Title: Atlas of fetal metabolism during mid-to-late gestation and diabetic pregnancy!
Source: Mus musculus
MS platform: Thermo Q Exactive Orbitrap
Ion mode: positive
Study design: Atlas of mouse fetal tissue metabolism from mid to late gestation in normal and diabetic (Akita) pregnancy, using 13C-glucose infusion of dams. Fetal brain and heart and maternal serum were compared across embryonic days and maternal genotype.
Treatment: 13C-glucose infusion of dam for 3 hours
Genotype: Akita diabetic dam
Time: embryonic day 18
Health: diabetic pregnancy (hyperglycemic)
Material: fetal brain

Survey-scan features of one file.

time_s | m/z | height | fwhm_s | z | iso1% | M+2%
544 | 198.171 | 2.8e4 | 18 | - | - | -
544 | 276.074 | 2.8e4 | 22 | - | - | -
544 | 198.088 | 2.7e4 | 12 | - | - | -
544 | 168.069 | 2.5e4 | 124 | - | - | -
544 | 260.044 | 2.3e4 | 25 | - | - | -
544 | 293.097 | 2.3e4 | 31 | - | - | -
544 | 176.092 | 2.3e4 | 57 | - | - | -
544 | 212.032 | 2.3e4 | 12 | - | - | -
544 | 135.048 | 2.3e4 | 15 | - | - | -
544 | 284.133 | 2.0e4 | 28 | - | - | -
544 | 391.101 | 2.0e4 | 15 | - | - | -
544 | 84.044 | 1.8e4 | 22 | - | - | -
544 | 198.112 | 1.4e4 | 104 | - | - | -
547 | 389.131 | 2.7e5 | 18 | 1 | 11 | -
547 | 205.082 | 2.1e5 | 18 | - | - | -
547 | 256.102 | 2.0e5 | 22 | 1 | 9 | -
547 | 76.040 | 1.9e5 | 31 | - | - | -
547 | 588.086 | 1.3e5 | 15 | - | - | -
547 | 457.925 | 5.2e4 | 12 | - | - | -
547 | 379.936 | 4.7e4 | 15 | - | - | -
547 | 282.100 | 4.6e4 | 28 | - | - | -
547 | 109.029 | 4.4e4 | 15 | - | - | -
547 | 181.071 | 4.4e4 | 18 | - | - | -
547 | 203.023 | 4.3e4 | 22 | - | - | -
547 | 212.111 | 3.7e4 | 40 | - | - | -
547 | 308.109 | 3.1e4 | 28 | - | - | -
547 | 706.655 | 2.9e4 | 34 | - | - | -
547 | 408.075 | 2.8e4 | 12 | - | - | -
547 | 304.059 | 2.5e4 | 22 | - | - | -
547 | 308.106 | 2.4e4 | 28 | - | - | -
547 | 618.574 | 2.1e4 | 28 | - | - | -
547 | 116.011 | 2.1e4 | 15 | - | - | -
547 | 182.081 | 1.8e4 | 22 | - | - | -
547 | 157.097 | 1.8e4 | 257 | - | - | -
547 | 301.016 | 1.8e4 | 25 | - | - | -
547 | 223.096 | 1.3e4 | 22 | - | - | -
550 | 618.073 | 1.9e5 | 37 | - | - | -
550 | 617.822 | 1.4e5 | 37 | 2 | 63 | -
550 | 198.076 | 1.4e5 | 19 | - | - | -
550 | 618.198 | 1.4e5 | 37 | - | - | -
550 | 203.083 | 6.2e4 | 25 | - | - | -
550 | 228.123 | 4.2e4 | 51 | - | - | -
550 | 562.154 | 3.6e4 | 19 | - | - | -
550 | 207.005 | 3.6e4 | 22 | - | - | -
550 | 225.016 | 3.5e4 | 22 | - | - | -
550 | 256.927 | 3.3e4 | 19 | - | - | -
550 | 198.127 | 3.2e4 | 15 | - | - | -
550 | 545.043 | 3.0e4 | 13 | - | - | -
550 | 333.086 | 2.9e4 | 54 | - | - | -
550 | 686.062 | 2.8e4 | 15 | - | - | -
550 | 261.985 | 2.7e4 | 22 | - | - | -
550 | 161.128 | 2.7e4 | 25 | - | - | -
550 | 220.058 | 2.5e4 | 12 | - | - | -
550 | 249.046 | 2.5e4 | 19 | - | - | -
550 | 459.901 | 2.4e4 | 16 | - | - | -
550 | 512.948 | 2.4e4 | 19 | - | - | -
550 | 424.038 | 2.3e4 | 22 | - | - | -
550 | 210.061 | 2.2e4 | 25 | - | - | -
550 | 336.894 | 2.0e4 | 19 | - | - | -
550 | 360.139 | 1.9e4 | 13 | - | - | -
550 | 166.086 | 1.9e4 | 125 | - | - | -
550 | 414.970 | 1.8e4 | 16 | - | - | -
550 | 165.113 | 1.6e4 | 120 | - | - | -
554 | 283.018 | 2.3e5 | 19 | 1 | 18 | 12
554 | 212.128 | 1.9e5 | 19 | - | - | -
554 | 212.084 | 1.5e5 | 144 | - | - | -
554 | 212.064 | 1.2e5 | 25 | - | - | -
554 | 212.015 | 1.1e5 | 45 | - | - | -
554 | 194.117 | 1.0e5 | 387 | - | - | -
554 | 122.081 | 8.8e4 | 264 | - | - | -
554 | 706.225 | 7.7e4 | 34 | - | - | -
554 | 144.982 | 7.5e4 | 361 | - | - | -
554 | 131.118 | 7.1e4 | 22 | - | - | -
554 | 74.097 | 6.2e4 | 28 | - | - | -
554 | 432.066 | 6.1e4 | 16 | - | - | -
554 | 152.071 | 5.0e4 | 22 | - | - | -
554 | 215.102 | 4.5e4 | 31 | - | - | -
554 | 176.961 | 4.1e4 | 28 | - | - | -
554 | 281.073 | 4.0e4 | 28 | 1 | 32 | -
554 | 353.133 | 3.9e4 | 19 | - | - | -
554 | 246.036 | 3.7e4 | 22 | - | - | -
554 | 414.884 | 3.6e4 | 22 | - | - | -
554 | 212.077 | 3.4e4 | 47 | - | - | -
554 | 398.993 | 3.2e4 | 28 | - | - | -
554 | 308.149 | 2.8e4 | 28 | - | - | -
554 | 171.005 | 2.8e4 | 16 | - | - | -
554 | 469.049 | 2.8e4 | 16 | - | - | -
554 | 707.096 | 2.7e4 | 13 | - | - | -
554 | 284.083 | 2.5e4 | 13 | - | - | -
554 | 298.993 | 2.3e4 | 16 | - | - | -
554 | 496.970 | 2.1e4 | 19 | - | - | -
554 | 104.043 | 2.0e4 | 41 | - | - | -
554 | 150.058 | 2.0e4 | 34 | - | - | -
554 | 287.033 | 1.9e4 | 19 | - | - | -
554 | 278.909 | 1.8e4 | 16 | - | - | -
554 | 434.072 | 1.7e4 | 13 | - | - | -
554 | 289.114 | 1.5e4 | 32 | - | - | -
554 | 470.143 | 1.1e4 | 19 | - | - | -
557 | 273.036 | 2.6e5 | 16 | 1 | 28 | 21
557 | 219.005 | 1.0e5 | 19 | 1 | 27 | 23
557 | 308.074 | 1.0e5 | 16 | 1 | 33 | -
557 | 264.047 | 8.3e4 | 19 | 1 | 29 | -
557 | 237.016 | 8.3e4 | 16 | - | - | -
557 | 291.047 | 7.0e4 | 19 | 1 | 27 | -
557 | 276.047 | 4.6e4 | 16 | - | - | -
557 | 267.056 | 4.3e4 | 19 | - | - | -
557 | 290.063 | 3.7e4 | 16 | - | - | -
557 | 146.980 | 3.5e4 | 323 | - | - | -
557 | 336.068 | 3.4e4 | 19 | - | - | -
557 | 286.029 | 3.0e4 | 19 | - | - | -
557 | 549.399 | 2.7e4 | 34 | - | - | -
557 | 277.050 | 2.6e4 | 16 | - | - | -
557 | 255.026 | 2.0e4 | 13 | - | - | -
557 | 218.124 | 1.8e4 | 16 | - | - | -
557 | 472.124 | 1.6e4 | 13 | - | - | -
560 | 313.029 | 1.0e5 | 16 | 1 | 33 | -
560 | 303.047 | 6.6e4 | 22 | 1 | 25 | -
560 | 231.011 | 6.1e4 | 28 | - | - | -
560 | 321.057 | 4.5e4 | 16 | - | - | -
560 | 316.079 | 2.7e4 | 16 | - | - | -
560 | 238.019 | 2.4e4 | 16 | - | - | -
560 | 329.004 | 2.2e4 | 105 | - | - | -
560 | 343.039 | 1.9e4 | 13 | - | - | -
560 | 240.925 | 1.7e4 | 19 | - | - | -
560 | 207.124 | 1.3e4 | 16 | - | - | -
560 | 198.943 | 1.3e4 | 12 | - | - | -
560 | 246.985 | 1.3e4 | 12 | - | - | -
560 | 296.153 | 1.1e4 | 12 | - | - | -
563 | 337.171 | 1.7e5 | 22 | 1 | 32 | 19
563 | 212.011 | 1.3e5 | 60 | - | - | -
563 | 309.165 | 1.3e5 | 29 | - | - | -
563 | 343.191 | 5.7e4 | 16 | - | - | -
563 | 315.185 | 4.2e4 | 26 | - | - | -
563 | 311.171 | 2.3e4 | 19 | - | - | -
563 | 340.181 | 2.0e4 | 19 | - | - | -
563 | 765.205 | 1.6e4 | 13 | - | - | -
563 | 312.175 | 1.4e4 | 13 | - | - | -
563 | 333.058 | 1.3e4 | 26 | - | - | -
566 | 684.254 | 1.2e5 | 26 | 1 | 31 | -
566 | 104.117 | 6.5e4 | 16 | - | - | -
566 | 198.027 | 4.7e4 | 16 | - | - | -
566 | 346.124 | 3.8e4 | 22 | - | - | -
566 | 205.118 | 3.5e4 | 19 | - | - | -
566 | 589.043 | 3.5e4 | 16 | - | - | -
566 | 665.037 | 2.7e4 | 16 | - | - | -
566 | 301.169 | 2.1e4 | 19 | - | - | -
566 | 428.079 | 2.0e4 | 16 | - | - | -
566 | 502.985 | 1.7e4 | 16 | - | - | -
566 | 689.209 | 1.7e4 | 23 | - | - | -
566 | 319.160 | 1.6e4 | 13 | - | - | -
566 | 667.227 | 1.4e4 | 16 | - | - | -
569 | 104.079 | 2.5e5 | 20 | - | - | -
569 | 405.009 | 2.2e5 | 23 | 1 | 12 | -
569 | 104.119 | 1.5e5 | 23 | - | - | -
569 | 587.098 | 9.3e4 | 19 | 1 | 41 | 30
569 | 226.055 | 5.3e4 | 39 | - | - | -
569 | 590.108 | 5.0e4 | 19 | - | - | -
569 | 725.924 | 4.3e4 | 20 | - | - | -
569 | 649.021 | 3.5e4 | 20 | - | - | -
569 | 366.096 | 2.1e4 | 16 | - | - | -
569 | 95.061 | 9.2e3 | 17 | - | - | -
572 | 627.948 | 9.9e4 | 23 | 1 | 24 | 18
572 | 212.131 | 9.9e4 | 23 | - | - | -
572 | 212.052 | 3.7e4 | 85 | - | - | -
572 | 605.979 | 3.5e4 | 23 | - | - | -
572 | 148.097 | 2.7e4 | 54 | - | - | -
572 | 567.969 | 1.8e4 | 26 | - | - | -
576 | 427.094 | 2.2e5 | 23 | 1 | 15 | 7
576 | 104.120 | 2.1e5 | 17 | - | - | -
576 | 525.029 | 2.0e5 | 23 | 1 | 13 | -
576 | 104.110 | 1.7e5 | 23 | - | - | -
576 | 104.111 | 1.7e5 | 20 | - | - | -
576 | 104.104 | 1.2e5 | 23 | - | - | -
576 | 546.998 | 9.4e4 | 26 | 1 | 28 | 15
576 | 104.094 | 7.1e4 | 32 | - | - | -
576 | 104.121 | 6.8e4 | 17 | - | - | -
576 | 104.114 | 6.4e4 | 17 | - | - | -
576 | 104.102 | 5.4e4 | 17 | - | - | -
576 | 97.992 | 4.5e4 | 411 | - | - | -
576 | 586.975 | 4.2e4 | 23 | - | - | -
576 | 104.101 | 3.8e4 | 20 | - | - | -
576 | 212.078 | 2.7e4 | 85 | - | - | -
576 | 152.056 | 2.5e4 | 20 | - | - | -
576 | 538.082 | 2.5e4 | 20 | - | - | -
576 | 589.009 | 1.6e4 | 23 | - | - | -
576 | 97.028 | 1.5e4 | 13 | - | - | -
576 | 226.107 | 1.0e4 | 106 | - | - | -
579 | 319.113 | 1.6e5 | 16 | - | - | -
579 | 260.053 | 1.0e5 | 23 | - | - | -
579 | 551.952 | 4.3e4 | 23 | - | - | -
579 | 136.021 | 4.2e4 | 420 | - | - | -
579 | 274.014 | 2.9e4 | 23 | - | - | -
579 | 828.757 | 2.5e4 | 46 | - | - | -
579 | 484.276 | 2.4e4 | 19 | - | - | -
579 | 327.596 | 2.4e4 | 13 | - | - | -
579 | 386.046 | 2.3e4 | 16 | - | - | -
579 | 649.929 | 1.9e4 | 20 | - | - | -
579 | 114.055 | 1.1e4 | 168 | - | - | -
579 | 643.926 | 1.1e4 | 17 | - | - | -
579 | 280.162 | 1.1e4 | 394 | - | - | -
583 | 104.135 | 2.0e5 | 19 | - | - | -
583 | 621.067 | 9.4e4 | 49 | 1 | 25 | -
583 | 265.111 | 8.8e4 | 33 | - | - | -
583 | 768.031 | 5.8e4 | 19 | 1 | 44 | -
583 | 710.649 | 4.8e4 | 30 | - | - | -
583 | 790.002 | 3.5e4 | 16 | - | - | -
583 | 177.050 | 3.2e4 | 16 | - | - | -
583 | 221.149 | 3.0e4 | 19 | - | - | -
583 | 386.231 | 2.6e4 | 20 | - | - | -
583 | 104.113 | 2.6e4 | 29 | - | - | -
583 | 750.068 | 2.1e4 | 19 | - | - | -
583 | 175.205 | 1.7e4 | 13 | - | - | -
583 | 176.141 | 1.3e4 | 13 | - | - | -
586 | 273.147 | 2.4e5 | 29 | 1 | 10 | -
586 | 375.114 | 1.5e5 | 16 | - | - | -
586 | 281.073 | 1.2e5 | 16 | - | - | -
586 | 521.066 | 8.6e4 | 16 | 1 | 39 | -
586 | 827.921 | 7.9e4 | 53 | 2 | 103 | -
586 | 284.083 | 7.1e4 | 19 | - | - | -
586 | 104.080 | 7.1e4 | 23 | - | - | -
586 | 264.047 | 6.5e4 | 19 | - | - | -
586 | 322.089 | 5.0e4 | 13 | - | - | -
586 | 207.005 | 4.7e4 | 19 | - | - | -
586 | 300.191 | 4.7e4 | 26 | - | - | -
586 | 282.077 | 4.4e4 | 16 | - | - | -
586 | 828.590 | 4.3e4 | 49 | - | - | -
586 | 228.026 | 4.0e4 | 19 | - | - | -
586 | 267.056 | 3.8e4 | 23 | - | - | -
586 | 993.706 | 3.7e4 | 30 | - | - | -
586 | 402.055 | 3.0e4 | 19 | - | - | -
586 | 993.305 | 2.9e4 | 46 | - | - | -
586 | 744.082 | 2.9e4 | 19 | - | - | -
586 | 472.124 | 2.8e4 | 16 | - | - | -
586 | 360.149 | 2.5e4 | 30 | - | - | -
586 | 98.984 | 2.5e4 | 13 | - | - | -
586 | 827.754 | 2.5e4 | 49 | - | - | -
586 | 364.100 | 2.4e4 | 13 | - | - | -
586 | 231.036 | 1.9e4 | 13 | - | - | -
586 | 249.046 | 1.8e4 | 16 | - | - | -
586 | 304.079 | 1.7e4 | 36 | - | - | -
586 | 417.160 | 1.7e4 | 19 | - | - | -
586 | 78.881 | 1.6e4 | 46 | - | - | -
589 | 709.791 | 2.6e5 | 49 | 1 | 10 | -
589 | 621.568 | 2.4e5 | 46 | - | - | -
589 | 283.018 | 1.8e5 | 23 | 1 | 18 | 13
589 | 828.089 | 9.3e4 | 49 | 3 | 87 | -
589 | 277.102 | 5.6e4 | 16 | - | - | -
589 | 290.145 | 5.4e4 | 20 | - | - | -
589 | 262.139 | 4.6e4 | 19 | - | - | -
589 | 503.103 | 3.7e4 | 19 | - | - | -
589 | 127.039 | 3.6e4 | 23 | - | - | -
589 | 212.139 | 3.6e4 | 66 | - | - | -
589 | 993.506 | 3.4e4 | 33 | - | - | -
589 | 993.906 | 2.8e4 | 33 | - | - | -
589 | 286.028 | 2.2e4 | 20 | - | - | -
589 | 247.093 | 1.8e4 | 39 | - | - | -
589 | 339.014 | 1.5e4 | 16 | - | - | -
589 | 298.993 | 1.3e4 | 19 | - | - | -
589 | 78.865 | 1.2e4 | 19 | - | - | -
589 | 191.102 | 1.2e4 | 20 | - | - | -
589 | 166.097 | 1.2e4 | 145 | - | - | -
589 | 137.132 | 1.1e4 | 36 | - | - | -
592 | 710.220 | 2.6e5 | 46 | - | - | -
592 | 621.193 | 2.5e5 | 43 | 2 | 56 | -
592 | 710.363 | 1.7e5 | 49 | - | - | -
592 | 709.647 | 1.1e5 | 46 | - | - | -
592 | 565.127 | 1.0e5 | 16 | 1 | 36 | -
592 | 621.819 | 9.1e4 | 33 | - | - | -
592 | 587.109 | 8.2e4 | 16 | - | - | -
592 | 812.092 | 6.0e4 | 16 | - | - | -
592 | 276.155 | 5.3e4 | 23 | - | - | -
592 | 304.961 | 5.1e4 | 16 | - | - | -
592 | 206.152 | 4.6e4 | 20 | - | - | -
592 | 145.097 | 2.9e4 | 29 | - | - | -
592 | 462.193 | 2.7e4 | 36 | - | - | -
592 | 451.166 | 2.5e4 | 13 | - | - | -
592 | 828.924 | 2.0e4 | 29 | - | - | -
592 | 452.150 | 1.9e4 | 16 | - | - | -
592 | 248.170 | 1.9e4 | 160 | - | - | -
592 | 78.897 | 1.7e4 | 36 | - | - | -
592 | 994.106 | 1.7e4 | 36 | - | - | -
592 | 257.168 | 1.6e4 | 270 | - | - | -
592 | 128.071 | 1.3e4 | 116 | - | - | -
592 | 378.150 | 1.2e4 | 13 | - | - | -
592 | 78.913 | 1.0e4 | 26 | - | - | -
595 | 475.203 | 2.3e5 | 23 | 1 | 21 | -
595 | 626.214 | 2.0e5 | 13 | 1 | 30 | -
595 | 336.139 | 1.8e5 | 19 | 1 | 13 | -
595 | 287.087 | 1.6e5 | 19 | 1 | 13 | -
595 | 647.144 | 1.2e5 | 16 | 1 | 25 | -
595 | 516.185 | 1.2e5 | 19 | 1 | 19 | -
595 | 322.124 | 1.0e5 | 16 | - | - | -
595 | 380.129 | 9.4e4 | 19 | 1 | 13 | -
595 | 488.163 | 9.1e4 | 16 | 1 | 17 | -
595 | 828.256 | 8.3e4 | 53 | - | - | -
595 | 547.164 | 7.9e4 | 19 | - | - | -
595 | 446.116 | 7.6e4 | 16 | - | - | -
595 | 612.180 | 7.3e4 | 19 | - | - | -
595 | 88.039 | 6.2e4 | 16 | - | - | -
595 | 158.044 | 6.1e4 | 19 | - | - | -
595 | 104.078 | 5.2e4 | 13 | - | - | -
595 | 424.155 | 5.0e4 | 19 | - | - | -
595 | 621.945 | 4.2e4 | 46 | - | - | -
595 | 269.076 | 3.9e4 | 13 | - | - | -
595 | 349.061 | 3.8e4 | 17 | - | - | -
595 | 394.145 | 3.3e4 | 23 | - | - | -
595 | 834.064 | 3.3e4 | 16 | - | - | -
595 | 304.161 | 3.2e4 | 26 | - | - | -
595 | 241.081 | 3.0e4 | 13 | - | - | -
595 | 76.274 | 2.9e4 | 16 | - | - | -
595 | 117.102 | 2.7e4 | 23 | - | - | -
595 | 245.077 | 2.2e4 | 16 | - | - | -
595 | 425.043 | 2.0e4 | 13 | - | - | -
595 | 712.218 | 1.9e4 | 23 | - | - | -
595 | 363.150 | 1.9e4 | 13 | - | - | -
599 | 404.025 | 1.4e5 | 20 | - | - | -
599 | 187.000 | 7.3e4 | 23 | - | - | -
599 | 204.027 | 4.3e4 | 20 | - | - | -
599 | 368.093 | 3.3e4 | 20 | - | - | -
599 | 447.038 | 2.3e4 | 13 | - | - | -
599 | 203.226 | 2.2e4 | 20 | - | - | -
599 | 384.070 | 2.1e4 | 13 | - | - | -
599 | 203.183 | 2.0e4 | 89 | - | - | -
599 | 229.154 | 1.1e4 | 36 | - | - | -
602 | 291.082 | 1.3e5 | 20 | - | - | -
602 | 192.050 | 1.1e5 | 17 | - | - | -
602 | 147.113 | 1.1e5 | 36 | - | - | -
602 | 710.506 | 9.4e4 | 53 | - | - | -
602 | 290.098 | 8.3e4 | 23 | - | - | -
602 | 257.153 | 5.4e4 | 66 | - | - | -
602 | 265.056 | 5.2e4 | 33 | - | - | -
602 | 204.147 | 3.6e4 | 23 | - | - | -
602 | 617.157 | 3.4e4 | 27 | - | - | -
602 | 228.196 | 3.0e4 | 438 | - | - | -
602 | 208.982 | 2.0e4 | 13 | - | - | -
602 | 554.141 | 2.0e4 | 23 | - | - | -
602 | 212.148 | 9.6e3 | 60 | - | - | -
605 | 538.167 | 1.8e5 | 26 | 1 | 22 | -
605 | 203.006 | 4.5e4 | 132 | - | - | -
605 | 313.063 | 3.4e4 | 16 | - | - | -
605 | 330.072 | 2.5e4 | 149 | - | - | -
605 | 395.086 | 2.0e4 | 20 | - | - | -
605 | 340.080 | 1.9e4 | 13 | - | - | -
605 | 203.053 | 1.1e4 | 20 | - | - | -
605 | 189.135 | 1.1e4 | 13 | - | - | -
605 | 160.108 | 7.2e3 | 23 | - | - | -
609 | 212.091 | 2.2e5 | 36 | - | - | -
609 | 212.126 | 9.8e4 | 16 | - | - | -
609 | 301.152 | 6.6e4 | 23 | - | - | -
609 | 746.097 | 6.4e4 | 20 | 1 | 29 | -
609 | 353.113 | 1.3e4 | 33 | - | - | -
609 | 333.086 | 1.3e4 | 16 | - | - | -
609 | 240.170 | 1.2e4 | 30 | - | - | -
609 | 186.077 | 1.0e4 | 33 | - | - | -
609 | 184.100 | 9.3e3 | 26 | - | - | -
609 | 218.138 | 8.8e3 | 109 | - | - | -
609 | 177.148 | 8.0e3 | 53 | - | - | -
612 | 238.038 | 1.5e5 | 20 | - | - | -
612 | 669.078 | 6.0e4 | 16 | 1 | 49 | 51
612 | 146.165 | 4.6e4 | 20 | - | - | -
612 | 537.098 | 3.6e4 | 16 | 2 | 46 | -
612 | 212.116 | 2.8e4 | 88 | - | - | -
612 | 252.144 | 2.3e4 | 503 | - | - | -
612 | 754.177 | 2.2e4 | 13 | - | - | -
612 | 484.116 | 1.9e4 | 13 | - | - | -
612 | 712.505 | 1.4e4 | 20 | - | - | -
612 | 274.176 | 1.2e4 | 13 | - | - | -
612 | 83.061 | 1.1e4 | 101 | - | - | -
612 | 200.128 | 9.9e3 | 109 | - | - | -
612 | 201.112 | 8.4e3 | 109 | - | - | -
612 | 195.065 | 7.7e3 | 109 | - | - | -
615 | 188.116 | 2.0e5 | 13 | 2 | 20 | -
615 | 308.081 | 1.6e5 | 13 | 2 | 20 | -
615 | 375.223 | 1.4e5 | 16 | - | - | -
615 | 212.176 | 1.3e5 | 40 | - | - | -
615 | 277.102 | 1.3e5 | 16 | 1 | 14 | -
615 | 250.051 | 1.2e5 | 23 | - | - | -
615 | 590.088 | 8.1e4 | 20 | 1 | 26 | -
615 | 651.108 | 6.0e4 | 16 | 1 | 31 | 18
615 | 382.200 | 5.3e4 | 23 | - | - | -
615 | 355.018 | 5.0e4 | 16 | - | - | -
615 | 399.144 | 4.3e4 | 26 | 1 | 26 | -
615 | 657.120 | 3.4e4 | 20 | - | - | -
615 | 212.074 | 2.9e4 | 56 | - | - | -
615 | 519.178 | 2.8e4 | 26 | - | - | -
615 | 320.108 | 2.8e4 | 23 | - | - | -
615 | 372.045 | 2.6e4 | 13 | - | - | -
615 | 212.118 | 2.5e4 | 46 | - | - | -
615 | 824.245 | 2.5e4 | 13 | - | - | -
615 | 70.571 | 2.3e4 | 13 | - | - | -
615 | 749.079 | 2.2e4 | 16 | - | - | -
615 | 141.113 | 2.1e4 | 771 | - | - | -
615 | 173.092 | 1.1e4 | 146 | - | - | -
615 | 218.150 | 1.0e4 | 30 | - | - | -
615 | 141.091 | 9.3e3 | 112 | - | - | -
615 | 84.081 | 9.2e3 | 43 | - | - | -
615 | 185.117 | 8.1e3 | 109 | - | - | -
618 | 100.112 | 1.3e5 | 33 | 1 | 7 | -
618 | 212.081 | 4.3e4 | 69 | - | - | -
618 | 612.126 | 3.0e4 | 17 | - | - | -
